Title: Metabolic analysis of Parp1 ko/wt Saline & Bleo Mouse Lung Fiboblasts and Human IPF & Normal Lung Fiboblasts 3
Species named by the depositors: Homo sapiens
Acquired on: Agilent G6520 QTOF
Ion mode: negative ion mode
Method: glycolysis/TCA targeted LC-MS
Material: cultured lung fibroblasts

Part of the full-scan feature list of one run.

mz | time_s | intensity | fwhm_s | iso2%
209.934 | 946 | 1.2e3 | 77 | -
234.921 | 950 | 1.9e3 | 22 | -
959.990 | 951 | 2.9e3 | 36 | -
691.973 | 951 | 2.3e3 | 23 | -
208.933 | 952 | 8.7e3 | 233 | -
288.908 | 953 | 3.1e3 | 166 | -
233.923 | 954 | 1.9e3 | 102 | -
210.931 | 957 | 4.8e3 | 193 | -
128.034 | 958 | 2.3e3 | 380 | -
896.015 | 963 | 2.8e3 | 13 | -
249.029 | 963 | 2.0e3 | 11 | -
234.921 | 963 | 1.8e3 | 42 | -
1176.234 | 963 | 1.7e3 | 15 | -
785.977 | 963 | 1.4e3 | 8 | -
305.021 | 963 | 1.3e3 | 16 | -
232.924 | 965 | 8.8e3 | 156 | -
154.946 | 965 | 2.4e3 | 168 | -
336.897 | 965 | 1.3e3 | 19 | -
983.995 | 967 | 1.1e3 | 10 | -
487.287 | 967 | 1.1e3 | 27 | -
287.910 | 968 | 1.1e3 | 122 | -
364.887 | 969 | 1.4e3 | 85 | -
286.911 | 971 | 5.6e3 | 152 | -
312.906 | 975 | 1.4e3 | 36 | -
249.031 | 977 | 1.9e3 | 41 | -
306.073 | 980 | 1.8e3 | 4 | -
194.905 | 980 | 1.6e3 | 15 | -
292.890 | 980 | 1.1e3 | 96 | -
959.981 | 983 | 2.1e3 | 15 | -
336.897 | 994 | 1.7e3 | 62 | -
306.075 | 995 | 4.2e3 | 23 | -
258.919 | 995 | 2.0e3 | 39 | -
980.016 | 998 | 1.1e6 | 391 | 4
805.984 | 998 | 1.0e5 | 6 | -
1040.037 | 998 | 4.9e4 | 5 | 4
880.020 | 998 | 2.0e4 | 8 | -
1030.011 | 998 | 6.9e3 | 8 | -
807.989 | 998 | 2.8e3 | 5 | -
261.058 | 998 | 2.2e3 | 8 | -
305.020 | 998 | 2.1e3 | 3 | -
984.001 | 998 | 1.9e3 | 36 | -
978.974 | 998 | 1.6e3 | 6 | -
785.975 | 998 | 1.2e3 | 6 | -
856.980 | 998 | 1.2e3 | 17 | -
487.283 | 998 | 1.2e3 | 84 | -
171.138 | 998 | 1.1e3 | 10 | -
194.905 | 1002 | 2.1e3 | 52 | -
330.920 | 1004 | 1.1e3 | 11 | -
908.051 | 1006 | 2.1e3 | 201 | -
959.983 | 1007 | 1.7e3 | 21 | -
134.894 | 1010 | 1.5e3 | 61 | -
330.917 | 1010 | 1.1e3 | 19 | -
234.922 | 1011 | 1.6e3 | 20 | -
209.934 | 1011 | 1.2e3 | 60 | -
233.924 | 1014 | 1.3e3 | 39 | -
312.907 | 1019 | 1.4e3 | 54 | -
174.043 | 1020 | 1.4e3 | 11 | -
249.032 | 1026 | 1.4e3 | 48 | -
117.018 | 1027 | 1.6e3 | 16 | -
133.013 | 1028 | 1.2e4 | 15 | -
115.003 | 1028 | 2.9e3 | 14 | -
234.922 | 1029 | 1.1e3 | 17 | -
314.961 | 1030 | 1.2e3 | 18 | -
330.916 | 1030 | 1.2e3 | 13 | -
116.971 | 1031 | 1.2e3 | 13 | -
314.965 | 1034 | 1.3e3 | 15 | -
236.988 | 1035 | 1.4e3 | 17 | -
138.974 | 1038 | 1.1e3 | 13 | -
229.012 | 1039 | 3.4e3 | 15 | -
420.995 | 1040 | 2.0e3 | 11 | -
384.967 | 1040 | 1.4e3 | 12 | -
289.032 | 1041 | 3.1e3 | 13 | -
264.039 | 1041 | 1.7e3 | 13 | -
531.092 | 1041 | 1.2e3 | 9 | -
265.041 | 1042 | 2.8e4 | 15 | -
256.235 | 1042 | 1.6e3 | 75 | -
343.017 | 1042 | 1.4e3 | 14 | -
96.968 | 1044 | 2.8e3 | 16 | -
174.947 | 1045 | 1.2e3 | 10 | -
259.021 | 1046 | 7.2e3 | 18 | -
348.903 | 1046 | 1.4e3 | 15 | -
252.915 | 1047 | 2.5e3 | 11 | -
581.960 | 1048 | 1.1e3 | 9 | -
784.147 | 1049 | 6.6e3 | 16 | 13
366.925 | 1050 | 2.0e3 | 15 | 16
287.949 | 1050 | 1.5e3 | 15 | -
288.949 | 1052 | 6.0e3 | 13 | -
198.955 | 1052 | 1.4e3 | 13 | -
664.115 | 1053 | 7.5e3 | 15 | -
165.019 | 1063 | 1.4e3 | 15 | -
330.918 | 1064 | 1.1e3 | 18 | -
173.957 | 1068 | 1.2e3 | 76 | -
121.030 | 1069 | 1.5e3 | 30 | -
1033.987 | 1070 | 1.4e3 | 92 | -
959.985 | 1071 | 1.7e3 | 42 | -
112.936 | 1072 | 2.3e3 | 14 | -
330.920 | 1075 | 1.3e3 | 13 | -
312.906 | 1076 | 1.6e3 | 43 | -
265.040 | 1078 | 1.1e3 | 20 | -
233.924 | 1079 | 1.4e3 | 41 | -
174.952 | 1080 | 1.6e3 | 25 | -
234.921 | 1082 | 1.4e3 | 25 | -
336.897 | 1086 | 1.6e3 | 50 | -
256.236 | 1088 | 1.7e3 | 11 | -
364.886 | 1088 | 1.1e3 | 21 | -
288.910 | 1089 | 2.4e3 | 64 | -
249.033 | 1097 | 1.6e3 | 83 | -
274.880 | 1102 | 1.5e3 | 19 | -
350.859 | 1103 | 1.9e3 | 18 | -
136.891 | 1104 | 5.0e3 | 18 | -
273.882 | 1104 | 2.1e3 | 21 | -
157.122 | 1104 | 1.2e3 | 37 | -
194.905 | 1105 | 1.9e4 | 21 | -
134.894 | 1106 | 1.4e4 | 17 | -
176.895 | 1106 | 2.4e3 | 21 | -
272.882 | 1107 | 8.5e3 | 22 | -
195.905 | 1107 | 3.0e3 | 26 | -
135.894 | 1107 | 1.8e3 | 18 | -
136.934 | 1107 | 1.5e3 | 36 | -
116.928 | 1108 | 3.1e3 | 15 | -
192.911 | 1108 | 1.1e3 | 17 | -
196.904 | 1110 | 1.9e3 | 24 | -
256.236 | 1112 | 1.4e3 | 40 | -
959.987 | 1113 | 1.7e3 | 18 | -
984.005 | 1113 | 1.2e3 | 18 | -
857.973 | 1113 | 1.2e3 | 90 | -
487.283 | 1114 | 1.2e3 | 226 | -
362.049 | 1119 | 6.4e3 | 14 | -
261.058 | 1119 | 1.3e3 | 72 | -
284.266 | 1122 | 1.1e3 | 78 | -
209.934 | 1130 | 1.2e3 | 59 | -
234.921 | 1131 | 1.5e3 | 14 | -
827.985 | 1131 | 1.2e3 | 82 | -
287.911 | 1135 | 1.1e3 | 31 | -
174.955 | 1136 | 1.5e3 | 34 | -
288.908 | 1137 | 2.5e3 | 24 | -
234.924 | 1140 | 1.2e3 | 13 | -
249.036 | 1141 | 1.2e3 | 11 | -
173.957 | 1142 | 1.4e3 | 78 | -
343.071 | 1143 | 4.2e3 | 21 | -
517.036 | 1145 | 2.1e3 | 19 | -
234.920 | 1146 | 1.3e3 | 11 | -
336.897 | 1147 | 2.0e3 | 73 | -
261.058 | 1149 | 1.3e3 | 27 | -
275.016 | 1155 | 3.0e3 | 16 | -
300.015 | 1157 | 5.2e3 | 21 | -
377.992 | 1157 | 4.1e3 | 24 | -
417.096 | 1158 | 4.2e3 | 23 | 10
196.036 | 1158 | 3.0e3 | 17 | -
431.111 | 1158 | 2.3e3 | 23 | -
152.046 | 1158 | 1.1e3 | 19 | -
134.036 | 1158 | 2.1e3 | 21 | -
179.029 | 1158 | 1.8e3 | 18 | -
302.015 | 1158 | 1.7e3 | 21 | -
116.025 | 1159 | 1.2e4 | 18 | -
416.099 | 1159 | 1.5e3 | 23 | -
256.235 | 1159 | 1.2e3 | 34 | -
303.012 | 1159 | 1.2e3 | 13 | -
197.039 | 1160 | 9.7e4 | 18 | 2
378.989 | 1160 | 1.4e4 | 25 | -
742.064 | 1160 | 4.6e3 | 18 | -
456.967 | 1160 | 1.5e3 | 25 | -
620.017 | 1161 | 1.3e3 | 15 | -
301.013 | 1162 | 1.9e4 | 21 | -
191.019 | 1163 | 2.3e4 | 22 | -
173.005 | 1163 | 3.5e3 | 22 | -
380.989 | 1164 | 2.0e3 | 23 | -
743.067 | 1164 | 1.1e3 | 19 | -
117.019 | 1165 | 1.1e3 | 22 | -
372.969 | 1166 | 1.8e3 | 26 | -
157.122 | 1166 | 1.4e3 | 79 | -
959.983 | 1168 | 1.9e3 | 17 | -
184.985 | 1171 | 6.5e3 | 14 | -
294.993 | 1171 | 2.6e3 | 26 | -
827.984 | 1184 | 1.3e3 | 20 | -
116.970 | 1184 | 1.1e3 | 22 | -
984.000 | 1186 | 1.7e3 | 27 | -
256.236 | 1186 | 1.4e3 | 47 | -
261.057 | 1186 | 1.2e3 | 42 | -
258.920 | 1188 | 3.4e3 | 147 | -
249.036 | 1190 | 1.1e3 | 29 | -
1040.037 | 1191 | 3.9e4 | 6 | -
959.992 | 1191 | 2.6e3 | 6 | -
1042.041 | 1191 | 2.1e3 | 21 | -
305.019 | 1191 | 1.7e3 | 6 | -
984.003 | 1191 | 1.6e3 | 56 | -
857.975 | 1191 | 1.5e3 | 23 | -
387.024 | 1191 | 1.1e3 | 12 | -
330.918 | 1192 | 1.8e3 | 108 | -
322.929 | 1196 | 1.3e3 | 10 | -
166.974 | 1198 | 1.8e3 | 17 | -
272.882 | 1201 | 1.3e3 | 77 | -
288.911 | 1206 | 1.9e3 | 6 | -
261.060 | 1206 | 1.1e3 | 8 | -
441.038 | 1208 | 6.0e3 | 17 | -
194.905 | 1208 | 2.3e3 | 99 | -
440.038 | 1208 | 1.3e3 | 17 | -
426.020 | 1209 | 6.5e3 | 15 | -
332.917 | 1212 | 1.1e3 | 11 | -
959.981 | 1215 | 1.8e3 | 7 | -
174.955 | 1215 | 1.6e3 | 66 | -
1042.046 | 1215 | 1.2e3 | 9 | -
209.934 | 1221 | 1.1e3 | 65 | -
136.935 | 1224 | 1.7e3 | 100 | -
249.034 | 1231 | 1.1e3 | 11 | -
959.979 | 1231 | 1.1e3 | 22 | -
257.925 | 1234 | 1.2e3 | 56 | -
232.924 | 1236 | 7.7e3 | 548 | -
314.907 | 1239 | 1.2e3 | 48 | -
338.987 | 1240 | 2.7e3 | 19 | -
174.955 | 1240 | 1.4e3 | 13 | -
396.863 | 1241 | 1.3e3 | 13 | 21
378.989 | 1243 | 1.1e3 | 36 | -
249.036 | 1245 | 1.1e3 | 15 | -
174.958 | 1246 | 1.5e3 | 16 | -
210.931 | 1248 | 4.4e3 | 95 | -
403.553 | 1256 | 4.5e3 | 15 | -
157.122 | 1256 | 1.1e3 | 73 | -
808.115 | 1257 | 3.7e3 | 19 | -
272.885 | 1257 | 1.3e3 | 7 | -
959.987 | 1260 | 1.4e3 | 46 | -
776.108 | 1261 | 1.2e3 | 16 | -
387.549 | 1264 | 1.4e3 | 21 | -
1042.045 | 1266 | 1.6e3 | 10 | -
780.026 | 1266 | 1.6e3 | 617 | -
261.058 | 1266 | 1.2e3 | 49 | -
194.907 | 1273 | 1.7e3 | 47 | -
314.904 | 1275 | 1.3e3 | 19 | -
286.911 | 1276 | 4.7e3 | 317 | -
292.892 | 1276 | 1.1e3 | 32 | -
249.038 | 1280 | 1.1e3 | 11 | -
209.934 | 1281 | 1.2e3 | 14 | -
119.136 | 1283 | 1.3e3 | 21 | -
314.907 | 1287 | 1.2e3 | 9 | -
233.923 | 1290 | 1.5e3 | 165 | -
256.236 | 1290 | 1.1e3 | 60 | -
332.915 | 1291 | 1.2e3 | 45 | -
807.988 | 1293 | 2.4e3 | 12 | -
983.999 | 1293 | 1.6e3 | 39 | -
261.057 | 1293 | 1.4e3 | 34 | -
191.020 | 1298 | 1.1e3 | 21 | -
259.920 | 1300 | 1.5e3 | 34 | -
234.922 | 1303 | 1.4e3 | 140 | -
156.945 | 1303 | 1.1e3 | 26 | -
174.955 | 1309 | 2.0e3 | 59 | -
332.914 | 1311 | 1.2e3 | 7 | -
505.987 | 1313 | 2.9e3 | 18 | -
516.019 | 1314 | 1.2e3 | 17 | -
474.842 | 1316 | 1.1e3 | 34 | -
959.978 | 1318 | 1.3e3 | 9 | -
249.038 | 1320 | 1.2e3 | 49 | -
174.956 | 1322 | 1.7e3 | 24 | -
194.905 | 1322 | 1.5e3 | 31 | -
272.882 | 1322 | 1.4e3 | 100 | -
335.901 | 1326 | 1.2e3 | 33 | -
1042.042 | 1327 | 2.2e3 | 9 | -
261.057 | 1327 | 1.7e3 | 20 | -
305.019 | 1327 | 1.3e3 | 9 | -
292.889 | 1327 | 1.2e3 | 89 | -
285.098 | 1330 | 1.1e3 | 67 | -
234.923 | 1331 | 1.4e3 | 33 | -
119.136 | 1335 | 1.1e3 | 9 | -
440.870 | 1340 | 1.2e3 | 115 | -
959.992 | 1342 | 2.7e3 | 14 | -
194.908 | 1347 | 1.5e3 | 27 | -
234.922 | 1347 | 1.3e3 | 22 | -
174.956 | 1348 | 2.0e3 | 22 | -
332.915 | 1350 | 1.4e3 | 44 | -
272.881 | 1351 | 1.2e3 | 8 | -
984.009 | 1352 | 1.4e3 | 28 | -
276.930 | 1359 | 1.4e3 | 126 | -
337.897 | 1359 | 1.3e3 | 88 | -
1062.017 | 1360 | 3.8e3 | 242 | -
983.998 | 1360 | 1.7e3 | 14 | -
1031.014 | 1360 | 1.6e3 | 487 | -
261.056 | 1360 | 1.4e3 | 18 | -
305.021 | 1360 | 1.1e3 | 8 | -
959.991 | 1361 | 2.0e3 | 19 | -
521.980 | 1363 | 2.1e3 | 17 | -
257.923 | 1364 | 1.8e3 | 61 | -
272.881 | 1366 | 1.3e3 | 39 | -
261.059 | 1369 | 1.9e3 | 11 | -
194.905 | 1369 | 1.2e3 | 35 | -
249.036 | 1370 | 1.2e3 | 18 | -
827.985 | 1372 | 1.2e3 | 53 | -
174.955 | 1374 | 2.0e3 | 9 | -
155.946 | 1375 | 1.2e3 | 40 | -
258.920 | 1381 | 6.4e3 | 367 | -
396.863 | 1381 | 1.5e3 | 113 | -
234.922 | 1382 | 1.4e3 | 36 | -
959.978 | 1384 | 1.1e3 | 23 | -
260.918 | 1385 | 1.2e3 | 31 | -
336.897 | 1387 | 4.3e3 | 388 | -
292.890 | 1389 | 1.1e3 | 46 | -
311.909 | 1393 | 1.2e3 | 166 | -
249.035 | 1396 | 1.3e3 | 33 | -
396.859 | 1397 | 1.5e3 | 7 | -
332.915 | 1398 | 1.7e3 | 74 | -
209.934 | 1400 | 1.3e3 | 211 | -
233.924 | 1401 | 1.5e3 | 57 | -
312.907 | 1402 | 3.5e3 | 352 | -
256.235 | 1402 | 1.1e3 | 129 | -
234.924 | 1407 | 1.3e3 | 11 | -
330.917 | 1408 | 3.6e3 | 312 | -
260.919 | 1408 | 1.4e3 | 26 | -
261.056 | 1410 | 1.1e3 | 21 | -
335.899 | 1410 | 1.1e3 | 81 | -
249.034 | 1410 | 1.1e3 | 9 | -
313.907 | 1415 | 1.3e3 | 212 | -
259.920 | 1418 | 1.4e3 | 209 | -
156.944 | 1422 | 1.2e3 | 39 | -
257.923 | 1423 | 1.8e3 | 48 | -
234.921 | 1434 | 1.5e3 | 110 | -
249.034 | 1435 | 1.2e3 | 4 | -
337.897 | 1435 | 1.2e3 | 114 | -
272.884 | 1436 | 1.2e3 | 18 | -
959.990 | 1437 | 2.6e3 | 38 | -
335.902 | 1437 | 1.3e3 | 26 | -
233.924 | 1438 | 1.6e3 | 38 | -
292.890 | 1441 | 1.3e3 | 46 | -
1176.235 | 1443 | 1.8e3 | 26 | -
984.006 | 1443 | 1.7e3 | 94 | -
261.057 | 1443 | 1.3e3 | 143 | -
116.970 | 1443 | 1.1e3 | 17 | -
305.022 | 1449 | 1.1e3 | 9 | -
249.036 | 1450 | 1.2e3 | 22 | -
440.871 | 1450 | 1.1e3 | 46 | -
314.905 | 1453 | 1.7e3 | 246 | -
285.099 | 1454 | 1.3e3 | 36 | -
156.945 | 1454 | 1.1e3 | 54 | -
337.893 | 1455 | 1.2e3 | 8 | -
276.931 | 1457 | 1.2e3 | 30 | -
332.914 | 1465 | 1.7e3 | 186 | -
257.924 | 1469 | 1.7e3 | 45 | -
272.882 | 1470 | 1.1e3 | 39 | -
288.908 | 1478 | 2.0e3 | 52 | -
335.900 | 1481 | 1.3e3 | 37 | -
234.923 | 1483 | 1.3e3 | 9 | -
155.946 | 1484 | 1.5e3 | 108 | -
292.890 | 1485 | 1.6e3 | 74 | -
959.985 | 1486 | 1.5e3 | 38 | -
286.911 | 1487 | 4.0e3 | 285 | -
331.918 | 1491 | 1.2e3 | 148 | -
396.863 | 1492 | 1.6e3 | 184 | -
156.943 | 1495 | 1.3e3 | 14 | -
174.955 | 1498 | 2.5e3 | 149 | -
276.931 | 1498 | 1.3e3 | 62 | -
827.984 | 1499 | 1.5e3 | 29 | -
984.010 | 1499 | 1.2e3 | 14 | -
119.135 | 1501 | 1.1e3 | 11 | -
984.001 | 1502 | 1.3e3 | 87 | -
249.037 | 1514 | 1.3e3 | 35 | -
260.917 | 1517 | 1.1e3 | 36 | -
119.134 | 1518 | 1.3e3 | 6 | -
959.990 | 1525 | 1.9e3 | 24 | -
176.044 | 1525 | 1.2e3 | 179 | -
292.890 | 1526 | 1.2e3 | 11 | -
257.924 | 1527 | 1.6e3 | 125 | -
276.931 | 1528 | 1.1e3 | 88 | -
285.097 | 1531 | 1.2e3 | 14 | -
174.957 | 1535 | 2.5e3 | 20 | -
292.890 | 1538 | 1.5e3 | 89 | -
314.902 | 1539 | 1.6e3 | 16 | -
156.944 | 1542 | 1.3e3 | 135 | -
119.134 | 1550 | 1.1e3 | 37 | -
396.865 | 1552 | 1.2e3 | 11 | -
234.921 | 1557 | 1.4e3 | 46 | -
155.946 | 1562 | 1.8e3 | 85 | -
261.054 | 1566 | 1.3e3 | 15 | -
314.906 | 1571 | 1.3e3 | 93 | -
285.099 | 1573 | 1.3e3 | 52 | -
233.920 | 1576 | 1.2e3 | 11 | -
259.918 | 1577 | 1.2e3 | 20 | -
233.923 | 1578 | 1.5e3 | 154 | -
209.933 | 1578 | 1.3e3 | 73 | -
259.919 | 1581 | 1.3e3 | 49 | -
249.037 | 1582 | 1.4e3 | 28 | -
174.955 | 1583 | 2.4e3 | 49 | -
1063.022 | 1585 | 1.1e3 | 47 | -
984.006 | 1592 | 1.3e3 | 53 | -
209.934 | 1595 | 1.3e3 | 17 | -
233.925 | 1595 | 1.2e3 | 11 | -
233.923 | 1603 | 1.2e3 | 41 | -
172.957 | 1608 | 2.5e4 | 383 | -
154.946 | 1608 | 1.2e4 | 354 | -
174.955 | 1609 | 2.8e3 | 63 | -
173.956 | 1611 | 3.0e3 | 301 | -
234.922 | 1611 | 1.2e3 | 52 | -
136.936 | 1612 | 3.0e3 | 277 | -
176.043 | 1612 | 1.3e3 | 55 | -
343.071 | 1615 | 1.6e3 | 19 | -
330.920 | 1617 | 1.7e3 | 9 | -
1031.019 | 1617 | 1.1e3 | 7 | -
292.889 | 1625 | 1.1e3 | 30 | -
433.290 | 1626 | 1.1e3 | 12 | -
235.180 | 1629 | 2.4e3 | 80 | -
176.046 | 1629 | 1.3e3 | 17 | -
257.820 | 1629 | 1.1e3 | 35 | -
487.282 | 1630 | 1.9e3 | 44 | -
281.247 | 1633 | 1.5e3 | 12 | -
